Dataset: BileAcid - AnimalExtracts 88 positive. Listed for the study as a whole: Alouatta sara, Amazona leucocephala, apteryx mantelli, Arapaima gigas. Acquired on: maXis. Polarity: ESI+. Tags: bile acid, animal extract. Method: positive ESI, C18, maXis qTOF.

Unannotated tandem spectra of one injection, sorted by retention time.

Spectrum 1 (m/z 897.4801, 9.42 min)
Dominant, above 70% of base peak | 563.227
Major, 30-70% | 163.113	564.231	619.287	675.346
Minor, 10-30% | 149.059	205.123	219.173	415.180	471.239	565.233	620.292	676.349
Trace, below 10% | 107.048	287.160	416.168	513.260	621.285	677.360	711.270	731.420	767.339

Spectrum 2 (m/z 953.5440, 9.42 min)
Dominant, above 70% of base peak | 563.227
Major, 30-70% | 619.290	675.357	731.420
Minor, 10-30% | 163.114	415.175	564.228	620.290	676.353	732.441
Trace, below 10% | 149.059	164.113	205.119	206.125	249.117	416.185	471.240	565.235	621.314	677.355	729.289	733.434

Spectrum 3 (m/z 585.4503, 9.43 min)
Dominant, above 70% of base peak | 585.445
Minor, 10-30% | 558.010
Trace, below 10% | 165.092	166.094	175.078	193.085	280.261	308.282	327.326	333.165	334.168	393.970	455.987	471.345	475.994	476.993	485.349	529.381	530.401	540.983	559.021	583.483

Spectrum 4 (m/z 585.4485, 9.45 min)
Dominant, above 70% of base peak | 585.447
Minor, 10-30% | 165.090	558.019
Trace, below 10% | 107.090	121.102	130.159	132.102	193.099	230.990	257.152	280.258	282.280	297.287	309.294	393.976	474.317	475.986	485.372	486.361	511.373	530.384	583.499

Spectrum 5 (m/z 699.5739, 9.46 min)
Dominant, above 70% of base peak | 699.572
Trace, below 10% | 153.079	210.091	311.289	385.146	645.368	646.408

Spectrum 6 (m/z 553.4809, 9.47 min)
Dominant, above 70% of base peak | 553.481
Minor, 10-30% | 551.631
Trace, below 10% | 133.085	149.138	151.146	153.103	173.081	175.015	186.918	200.174	282.282	299.062	467.264	550.628	551.358	551.469	551.681

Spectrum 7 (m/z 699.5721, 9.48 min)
Dominant, above 70% of base peak | 699.572
Trace, below 10% | 107.058	133.086	149.134	209.064	223.068	311.299	326.082	422.360	504.360	524.152	585.531	645.364	682.983	696.600

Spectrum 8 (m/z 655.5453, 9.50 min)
Dominant, above 70% of base peak | 655.548
Trace, below 10% | 153.083	173.118	235.208	240.109	247.134	248.206	282.285	310.307	317.061	369.176	482.401	653.193

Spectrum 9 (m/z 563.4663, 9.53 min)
Dominant, above 70% of base peak | 209.118
Major, 30-70% | 237.112	282.279
Minor, 10-30% | 191.104	207.102	210.119	310.311
Trace, below 10% | 153.054	161.096	179.105	181.122	209.155	219.100	225.113	231.137	238.119	249.146	281.296	291.158	299.300	309.325	327.340

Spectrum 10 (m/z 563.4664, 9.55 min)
Dominant, above 70% of base peak | 209.117
Major, 30-70% | 237.112
Minor, 10-30% | 207.104	282.279	310.311
Trace, below 10% | 149.060	153.055	163.112	181.049	189.092	191.107	209.155	210.123	231.138	235.097	238.115	263.166	281.294	283.279	299.304	309.329	311.316

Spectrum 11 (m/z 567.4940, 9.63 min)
Dominant, above 70% of base peak | 567.495
Major, 30-70% | 310.309
Minor, 10-30% | 282.279
Trace, below 10% | 95.048	109.102	137.100	195.120	281.294	283.280	299.309	309.325	311.313	327.331	399.311	421.166	457.270	491.271	564.370	564.621

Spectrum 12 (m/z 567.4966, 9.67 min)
Dominant, above 70% of base peak | 567.496
Minor, 10-30% | 282.281	310.312
Trace, below 10% | 121.105	175.014	195.120	281.295	283.282	295.151	299.309	300.304	309.323	311.297	312.308	327.340	565.568

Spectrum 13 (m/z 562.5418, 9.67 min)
Dominant, above 70% of base peak | 195.123
Major, 30-70% | 133.087	282.281	310.308
Minor, 10-30% | 559.518	560.522
Trace, below 10% | 111.083	123.112	131.090	151.092	153.058	177.111	182.149	209.123	267.108	281.296	283.275	309.330	311.311	327.340	470.355	559.428

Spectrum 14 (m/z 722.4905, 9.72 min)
Dominant, above 70% of base peak | 495.266	551.328	607.390
Major, 30-70% | 552.331	608.393	663.451
Minor, 10-30% | 439.203	496.269	664.455	685.434
Trace, below 10% | 383.141	440.208	497.275	553.335	609.398	665.458	686.438

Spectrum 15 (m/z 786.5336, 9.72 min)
Dominant, above 70% of base peak | 124.087
Major, 30-70% | 495.265	551.329	607.392
Minor, 10-30% | 125.086	496.269	552.331	608.394	663.454	664.456
Trace, below 10% | 123.093	126.069	126.087	439.202	440.205	497.273	553.334	609.391	665.470

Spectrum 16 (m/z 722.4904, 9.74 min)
Dominant, above 70% of base peak | 495.265	551.328	607.390
Major, 30-70% | 552.331	608.394	663.453
Minor, 10-30% | 439.203	496.268	664.457	685.434
Trace, below 10% | 383.139	440.205	497.271	553.335	609.396	665.459

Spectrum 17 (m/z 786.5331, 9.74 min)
Dominant, above 70% of base peak | 124.087
Major, 30-70% | 495.267	551.329	607.391
Minor, 10-30% | 125.087	496.268	552.333	608.393	663.452	664.456
Trace, below 10% | 123.091	126.066	383.141	439.201	440.211	497.270	553.338	609.401	665.461

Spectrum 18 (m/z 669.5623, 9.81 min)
Dominant, above 70% of base peak | 669.565
Minor, 10-30% | 281.294	299.306
Trace, below 10% | 109.098	160.119	261.106	282.282	283.300	300.310	311.293	383.172	443.337	497.300	498.292	499.308	537.539	554.333	667.543

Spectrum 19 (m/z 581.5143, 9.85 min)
Dominant, above 70% of base peak | 581.511
Minor, 10-30% | 282.278
Trace, below 10% | 169.118	175.017	176.075	195.121	281.296	283.288	299.299	300.308	311.315	324.275	399.313	414.270	475.495

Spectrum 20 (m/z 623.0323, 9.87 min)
Dominant, above 70% of base peak | 540.006	623.032
Major, 30-70% | 477.989	558.016
Minor, 10-30% | 331.955	393.971	413.976	415.974	455.988	475.993	541.011
Trace, below 10% | 287.948	289.944	290.930	291.940	333.950	351.961	353.955	373.965	457.986	478.984	559.023

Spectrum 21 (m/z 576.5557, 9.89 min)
Dominant, above 70% of base peak | 195.123
Minor, 10-30% | 133.085	151.094	196.123
Trace, below 10% | 111.118	154.979	177.113	197.129	293.267	573.505	574.443	574.490

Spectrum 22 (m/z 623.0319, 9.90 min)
Dominant, above 70% of base peak | 540.007	623.032
Major, 30-70% | 477.989	558.016
Minor, 10-30% | 331.954	393.970	413.977	415.973	455.987	475.993	541.008
Trace, below 10% | 269.937	287.949	289.944	291.939	329.960	351.961	353.954	395.969	457.983	478.987	559.020

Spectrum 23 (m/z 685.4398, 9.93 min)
Dominant, above 70% of base peak | 683.581	685.435
Trace, below 10% | 157.062	187.058	188.908	251.134	252.102	264.149

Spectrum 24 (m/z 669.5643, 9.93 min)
Dominant, above 70% of base peak | 669.564
Minor, 10-30% | 667.545
Trace, below 10% | 162.911	239.092	248.095	312.888	334.095	359.028	399.302

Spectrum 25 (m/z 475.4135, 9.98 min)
Dominant, above 70% of base peak | 107.050
Major, 30-70% | 149.060	163.113
Minor, 10-30% | 108.053
Trace, below 10% | 111.080	112.999	121.064	147.078	150.062	164.115	205.124	251.047	307.110	311.238	419.240	473.359

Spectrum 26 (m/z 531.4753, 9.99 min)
Dominant, above 70% of base peak | 107.050	149.060
Major, 30-70% | 163.112
Minor, 10-30% | 147.081	203.142	219.176
Trace, below 10% | 107.074	189.092	205.124	209.084	217.153	363.178	447.361	515.445	529.404

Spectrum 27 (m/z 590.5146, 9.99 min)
Dominant, above 70% of base peak | 107.050	149.060
Major, 30-70% | 163.112
Minor, 10-30% | 150.062
Trace, below 10% | 108.053	121.067	125.064	151.069	164.116	167.070	168.073	193.088	205.123	206.122	219.175	220.184	292.064	310.315	311.307	327.346	419.353	587.553

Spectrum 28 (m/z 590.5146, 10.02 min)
Dominant, above 70% of base peak | 107.049	149.059
Major, 30-70% | 163.113
Minor, 10-30% | 205.121	219.172	310.306
Trace, below 10% | 108.052	109.054	121.066	131.046	150.060	164.114	167.071	220.173	309.343	327.329	419.364	574.375	587.549	588.543

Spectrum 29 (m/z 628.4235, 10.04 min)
Dominant, above 70% of base peak | 625.536
Major, 30-70% | 626.538
Minor, 10-30% | 251.057	277.078	529.314	572.370	573.370	574.363
Trace, below 10% | 269.085	275.098	277.036	291.082	297.056	320.085	339.104	341.271	354.141	355.283	530.343	532.325	585.362	605.406

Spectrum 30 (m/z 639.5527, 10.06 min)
Dominant, above 70% of base peak | 639.554
Trace, below 10% | 109.102	112.049	133.974	441.282	567.879	637.537

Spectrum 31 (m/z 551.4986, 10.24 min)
Dominant, above 70% of base peak | 551.501
Trace, below 10% | 107.053	210.145	282.279	296.298	298.349	310.296	355.067	394.195

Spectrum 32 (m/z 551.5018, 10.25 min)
Dominant, above 70% of base peak | 551.500
Trace, below 10% | 134.086	137.063	182.153	257.160	272.970	282.280	283.002	296.293	296.327	297.306	310.302	310.925	380.195	382.299

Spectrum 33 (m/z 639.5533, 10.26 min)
Dominant, above 70% of base peak | 639.548
Major, 30-70% | 637.535
Trace, below 10% | 325.263	371.157	388.198	399.307	415.029	435.186	637.438

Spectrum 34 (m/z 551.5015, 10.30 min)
Dominant, above 70% of base peak | 551.499
Trace, below 10% | 133.977	135.969	221.084	282.275	490.985	549.366

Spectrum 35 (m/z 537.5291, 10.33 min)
Dominant, above 70% of base peak | 282.280
Minor, 10-30% | 281.291	283.281	299.308
Trace, below 10% | 130.064	140.974	237.112	254.250	255.255	284.285	341.090	440.280

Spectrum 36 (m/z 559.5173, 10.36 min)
Dominant, above 70% of base peak | 559.513
Trace, below 10% | 123.043	195.074	264.155	409.160	535.199	557.435

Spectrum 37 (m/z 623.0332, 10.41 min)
Dominant, above 70% of base peak | 540.007	623.033
Major, 30-70% | 477.989	558.016
Minor, 10-30% | 331.955	351.961	393.971	413.976	415.971	455.988	475.994
Trace, below 10% | 287.950	289.942	291.937	333.948	353.955	373.968	391.975	395.965	457.985	478.990	541.008

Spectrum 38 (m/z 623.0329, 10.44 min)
Dominant, above 70% of base peak | 540.008	623.032
Major, 30-70% | 477.990	558.017
Minor, 10-30% | 351.959	393.970	413.978	415.974	455.991	475.996	541.016
Trace, below 10% | 125.993	269.934	287.948	289.944	311.949	329.954	331.954	333.952	353.956	373.963	478.984

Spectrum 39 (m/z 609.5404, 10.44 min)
Dominant, above 70% of base peak | 609.539
Minor, 10-30% | 282.281
Trace, below 10% | 201.079	213.011	299.060	607.405

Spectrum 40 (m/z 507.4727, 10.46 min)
Dominant, above 70% of base peak | 507.474
Minor, 10-30% | 505.342
Trace, below 10% | 119.970	282.278	381.300

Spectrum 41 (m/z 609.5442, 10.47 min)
Dominant, above 70% of base peak | 609.544
Minor, 10-30% | 323.151
Trace, below 10% | 170.059	282.271	368.184	547.032	549.290	607.400

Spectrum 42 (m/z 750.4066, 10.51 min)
Dominant, above 70% of base peak | 709.378
Major, 30-70% | 710.385	711.377
Minor, 10-30% | 712.386
Trace, below 10% | 115.969	140.066	146.914	163.966	292.161	567.239	629.981	653.367	685.445	693.346

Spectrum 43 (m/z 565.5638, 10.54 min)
Dominant, above 70% of base peak | 282.279	310.309
Minor, 10-30% | 283.284	299.301	309.330	311.312	563.378
Trace, below 10% | 102.977	281.093	281.298	284.290	327.332	328.348	348.106	563.338

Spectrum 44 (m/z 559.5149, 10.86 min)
Dominant, above 70% of base peak | 559.518
Trace, below 10% | 115.964	146.942	254.981	354.007	379.194	489.369	557.422

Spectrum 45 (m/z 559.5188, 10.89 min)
Dominant, above 70% of base peak | 559.517
Trace, below 10% | 337.196	420.966	429.332

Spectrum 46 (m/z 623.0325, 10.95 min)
Dominant, above 70% of base peak | 540.005	623.032
Major, 30-70% | 477.988	558.015
Minor, 10-30% | 331.953	393.972	413.975	415.971	455.988	475.997
Trace, below 10% | 125.993	167.057	292.926	310.993	311.949	351.962	353.960	373.966	457.988	541.011	620.453	621.430

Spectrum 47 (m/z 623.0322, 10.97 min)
Dominant, above 70% of base peak | 540.009	623.033
Major, 30-70% | 477.988	558.020
Minor, 10-30% | 393.970	455.993	475.989	541.010	621.419
Trace, below 10% | 167.055	269.937	287.946	291.937	331.960	349.967	351.965	353.949	394.970	395.965	413.977	415.973	620.438

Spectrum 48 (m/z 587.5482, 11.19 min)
Dominant, above 70% of base peak | 587.549
Trace, below 10% | 131.005	177.084	204.980	219.058	349.957

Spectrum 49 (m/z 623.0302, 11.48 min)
Dominant, above 70% of base peak | 540.003	623.026
Major, 30-70% | 477.989
Minor, 10-30% | 331.954	351.963	413.971	415.969	455.984	457.984	475.990	558.018	621.414
Trace, below 10% | 287.949	289.940	333.941	349.964	393.975	416.955	433.990	494.004	541.011	559.024

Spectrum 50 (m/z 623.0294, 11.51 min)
Dominant, above 70% of base peak | 540.004	623.032
Major, 30-70% | 477.989
Minor, 10-30% | 269.939	351.956	393.971	415.972	455.987	475.998	541.006	558.014	621.420
Trace, below 10% | 204.975	211.097	270.995	287.951	289.935	309.954	329.964	331.956	413.973	457.981

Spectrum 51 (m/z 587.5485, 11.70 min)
Dominant, above 70% of base peak | 587.548
Minor, 10-30% | 133.972	167.053
Trace, below 10% | 149.043	207.023	210.154	225.035	418.961	450.990

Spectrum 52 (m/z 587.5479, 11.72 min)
Dominant, above 70% of base peak | 587.548
Minor, 10-30% | 167.056
Trace, below 10% | 232.014	239.090	243.946	246.006	302.225	315.182	381.969

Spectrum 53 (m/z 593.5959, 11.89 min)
Dominant, above 70% of base peak | 310.315
Minor, 10-30% | 309.324	311.311	327.336
Trace, below 10% | 140.968	197.017	212.973	239.101	241.036	282.286	312.327	328.326	328.350	338.345	591.370

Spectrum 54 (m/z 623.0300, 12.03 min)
Dominant, above 70% of base peak | 540.005	623.030
Major, 30-70% | 393.970	475.993	558.014
Minor, 10-30% | 274.936	351.959	413.972	455.984	477.987	541.003	621.416
Trace, below 10% | 287.953	289.932	290.923	349.962	353.958	395.969	414.978	415.972	457.988	620.443

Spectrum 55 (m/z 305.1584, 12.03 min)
Dominant, above 70% of base peak | 305.156
Trace, below 10% | 133.977	198.983	215.093	303.147	303.178

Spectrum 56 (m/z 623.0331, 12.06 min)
Dominant, above 70% of base peak | 540.006	623.032
Major, 30-70% | 393.973	475.994	477.985	558.016
Minor, 10-30% | 331.959	351.957	353.956	413.976	415.975	455.992	541.016	621.414
Trace, below 10% | 127.987	289.943	333.947	354.967	395.968	479.000	494.014	559.017

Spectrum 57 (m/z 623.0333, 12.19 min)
Dominant, above 70% of base peak | 540.010	623.031
Major, 30-70% | 558.018
Minor, 10-30% | 158.964	216.923	226.951	331.951	393.969	413.980	415.974	455.988	475.989	477.990
Trace, below 10% | 248.979	269.939	289.943	291.934	329.958	373.969	457.990	541.011	621.420

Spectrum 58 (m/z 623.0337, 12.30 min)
Dominant, above 70% of base peak | 540.006	623.032
Major, 30-70% | 477.990	558.016
Minor, 10-30% | 393.972	413.975	415.974	455.988	475.993	541.008
Trace, below 10% | 125.991	289.944	290.931	291.936	331.954	351.960	353.957	395.964	411.979	414.967	479.001	559.027

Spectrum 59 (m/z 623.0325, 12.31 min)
Dominant, above 70% of base peak | 540.006	623.031
Major, 30-70% | 477.989
Minor, 10-30% | 393.970	413.977	415.972	455.986	475.994	541.008	558.017
Trace, below 10% | 269.938	289.945	331.955	351.959	373.960	457.983	478.984	559.021

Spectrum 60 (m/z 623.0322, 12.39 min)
Dominant, above 70% of base peak | 540.007	623.032
Major, 30-70% | 477.989	558.018
Minor, 10-30% | 331.954	393.971	413.977	415.973	455.987	475.993	541.006
Trace, below 10% | 287.950	289.945	290.927	351.961	353.957	395.966	457.986	478.991

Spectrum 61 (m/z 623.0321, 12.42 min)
Dominant, above 70% of base peak | 540.006	623.032
Major, 30-70% | 477.990	558.018
Minor, 10-30% | 331.954	393.971	413.977	415.972	455.987	475.994	541.008
Trace, below 10% | 269.938	287.950	289.943	291.941	333.950	351.961	353.957	373.963	395.966	457.982	478.987

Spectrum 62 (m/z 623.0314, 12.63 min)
Dominant, above 70% of base peak | 540.006	623.032
Major, 30-70% | 477.990	558.017
Minor, 10-30% | 331.953	393.971	413.977	415.974	455.988	475.993	541.008
Trace, below 10% | 289.944	290.928	291.940	351.960	353.955	373.965	395.969	457.984	478.991

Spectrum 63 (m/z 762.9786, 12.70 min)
Dominant, above 70% of base peak | 677.957	695.974	739.963
Major, 30-70% | 602.024	622.029	721.953
Minor, 10-30% | 455.990	477.992	540.004	564.031	603.021	675.955	678.959	693.976	696.962	705.976	722.953	740.953
Trace, below 10% | 518.004	519.996	694.968	711.965
